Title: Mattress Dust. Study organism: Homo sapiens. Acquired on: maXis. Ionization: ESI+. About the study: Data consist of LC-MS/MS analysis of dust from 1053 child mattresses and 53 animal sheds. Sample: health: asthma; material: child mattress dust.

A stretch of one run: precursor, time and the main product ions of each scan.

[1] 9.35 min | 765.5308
mz[765.5305]=999

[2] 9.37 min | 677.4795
mz[677.4814]=999

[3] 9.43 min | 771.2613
mz[771.2604]=999,mz[193.0498]=927,mz[685.2260]=394,mz[194.0534]=132,mz[686.2237]=131,mz[493.1771]=103,mz[537.2143]=102,mz[494.1856]=87,mz[233.0406]=73,mz[687.2303]=73,
mz[305.1761]=72,mz[538.2012]=70,mz[467.0842]=65,mz[425.0899]=63

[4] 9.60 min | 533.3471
mz[533.3475]=999,mz[144.0779]=102,mz[133.0845]=74,mz[333.1873]=72,mz[177.1120]=71,mz[530.3220]=55,mz[377.2198]=48

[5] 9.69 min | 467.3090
mz[467.3096]=999,mz[331.1680]=138

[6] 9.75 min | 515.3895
mz[515.3923]=999,mz[457.3211]=51

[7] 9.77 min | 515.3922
mz[515.3923]=999

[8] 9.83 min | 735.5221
mz[735.5232]=999

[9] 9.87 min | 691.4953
mz[691.4960]=999

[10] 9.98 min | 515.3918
mz[515.3914]=999

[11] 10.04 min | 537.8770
mz[535.2690]=999,mz[536.2744]=523,mz[166.0925]=83,mz[133.0871]=71,mz[476.2604]=57

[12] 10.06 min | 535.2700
mz[535.2697]=999,mz[476.2613]=44,mz[463.2831]=40,mz[520.2387]=35,mz[447.2182]=27,mz[507.2739]=27,mz[397.3281]=21,mz[477.2546]=19,mz[475.2464]=14,mz[506.2318]=13,
mz[509.2486]=13

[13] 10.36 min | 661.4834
mz[661.4852]=999

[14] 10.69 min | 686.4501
mz[686.4475]=999,mz[133.0885]=68,mz[166.0872]=59,mz[377.2141]=56

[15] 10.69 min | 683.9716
mz[133.0867]=999,mz[166.0900]=974,mz[177.1139]=561,mz[144.0742]=509,mz[221.1408]=438,mz[188.1031]=379,mz[333.1906]=376,mz[413.2961]=361,mz[210.1145]=324

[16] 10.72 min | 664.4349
mz[664.4355]=999,mz[377.2187]=70,mz[144.0780]=52,mz[177.1091]=50,mz[188.0991]=39,mz[333.1748]=35,mz[133.0867]=35,mz[166.0901]=35

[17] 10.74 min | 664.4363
mz[664.4340]=999,mz[144.0748]=69,mz[333.1839]=38,mz[253.2851]=32

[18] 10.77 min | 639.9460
mz[177.1105]=999,mz[133.0847]=598,mz[166.0920]=514,mz[210.1121]=456,mz[419.2266]=380,mz[178.1159]=357,mz[421.2419]=331,mz[144.0781]=311

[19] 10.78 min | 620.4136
mz[620.4107]=999,mz[133.0877]=65

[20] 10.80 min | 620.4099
mz[620.4095]=999,mz[166.0885]=56,mz[144.0783]=51,mz[133.0855]=50,mz[177.1146]=43

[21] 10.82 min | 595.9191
mz[177.1126]=999,mz[133.0833]=853,mz[144.0775]=839,mz[166.0898]=632,mz[377.2097]=500

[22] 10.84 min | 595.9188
mz[133.0879]=999,mz[144.0758]=879,mz[177.1124]=530,mz[377.2148]=530,mz[188.1040]=476,mz[166.0911]=441

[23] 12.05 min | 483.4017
mz[483.4017]=999,mz[481.3879]=132
